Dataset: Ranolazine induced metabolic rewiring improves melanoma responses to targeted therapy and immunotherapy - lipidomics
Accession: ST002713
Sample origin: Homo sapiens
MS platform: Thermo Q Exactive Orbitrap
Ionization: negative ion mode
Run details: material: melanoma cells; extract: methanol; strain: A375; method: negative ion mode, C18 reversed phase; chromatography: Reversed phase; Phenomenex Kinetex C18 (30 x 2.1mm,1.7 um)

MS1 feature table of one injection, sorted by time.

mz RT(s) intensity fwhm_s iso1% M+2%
163.039 35 7.7e3 4 - -
221.067 36 7.5e3 5 - -
243.197 36 7.1e3 4 - -
199.108 36 6.8e3 2 - -
357.192 36 8.3e3 6 - -
137.060 36 5.6e3 3 - -
182.950 37 2.3e4 12 - -
182.921 37 8.4e3 6 - -
270.146 37 8.2e3 4 - -
175.087 37 6.8e3 3 - -
232.109 37 6.7e3 3 - -
223.109 37 5.3e3 4 - -
221.958 37 6.4e3 4 - -
297.047 37 1.1e4 14 - -
239.092 37 6.5e3 6 - -
141.010 38 1.3e4 5 - -
250.156 38 8.0e3 5 - -
187.009 38 5.3e3 3 - -
192.077 38 9.8e3 9 - -
226.145 38 8.9e3 7 - -
221.082 38 6.8e3 6 - -
431.301 38 5.8e3 2 - -
218.958 38 6.7e3 2 - -
165.102 39 9.8e3 10 - -
129.055 40 8.6e4 19 - -
136.050 40 1.3e4 15 - -
127.050 40 1.2e4 9 - -
154.098 40 9.9e3 10 - -
171.077 40 9.5e3 9 - -
367.935 40 9.2e3 6 - -
243.197 40 8.1e3 2 - -
255.124 40 1.3e4 15 - -
183.066 40 1.2e4 18 - -
165.055 40 1.2e4 10 - -
269.176 40 9.3e3 9 - -
263.151 40 7.8e3 6 - -
147.066 40 7.7e3 4 - -
177.077 40 7.1e3 8 - -
417.250 41 3.5e4 4 - -
316.213 41 1.4e4 7 - -
186.113 41 1.2e4 34 - -
456.847 41 1.2e4 6 - -
211.097 41 1.1e4 14 - -
262.156 41 1.1e4 9 - -
239.067 41 1.1e4 6 - -
424.899 41 9.9e3 9 - -
386.943 41 9.6e3 3 - -
287.994 41 9.2e3 5 - -
251.202 41 8.3e3 3 - -
142.019 41 7.9e4 13 - -
150.066 41 6.9e4 27 - -
151.087 41 3.4e4 40 - -
492.197 41 2.5e4 9 - -
139.087 41 2.3e4 30 - -
283.166 41 1.6e4 30 - -
239.140 41 1.6e4 6 - -
139.050 41 1.4e4 10 - -
328.985 41 1.3e4 6 - -
189.077 41 1.3e4 23 - -
243.953 41 1.2e4 11 - -
191.082 41 1.2e4 11 - -
318.877 41 1.0e4 2 - -
127.014 41 1.0e4 6 - -
166.061 41 1.0e4 3 - -
168.113 41 9.9e3 7 - -
236.104 41 9.8e3 9 - -
403.197 41 9.8e3 4 - -
131.060 41 9.4e3 11 - -
154.086 41 2.7e4 25 - -
417.101 41 2.4e4 4 - -
417.217 41 2.3e4 4 - -
162.066 41 2.1e4 25 - -
152.071 41 1.7e4 43 - -
234.125 41 1.6e4 21 - -
318.974 41 1.4e4 3 - -
181.086 41 1.4e4 16 - -
152.082 41 1.3e4 22 - -
287.114 41 1.2e4 4 - -
249.136 41 1.2e4 2 - -
343.212 41 1.1e4 11 - -
255.087 41 9.7e3 4 - -
179.101 41 9.0e3 7 - -
371.171 41 8.8e3 8 - -
389.183 41 7.8e3 4 - -
143.045 42 6.4e4 28 - -
137.071 42 6.3e4 25 - -
155.082 42 2.7e4 38 - -
165.066 42 2.5e4 38 - -
148.051 42 2.5e4 26 - -
170.118 42 2.4e4 36 - -
179.082 42 2.1e4 34 - -
166.098 42 2.0e4 35 - -
142.050 42 1.5e4 33 - -
250.120 42 1.3e4 10 - -
136.039 42 1.3e4 32 - -
345.155 42 1.3e4 5 - -
188.129 42 1.2e4 8 - -
168.077 42 1.2e4 11 - -
235.120 42 8.7e3 8 - -
320.914 42 8.6e3 3 - -
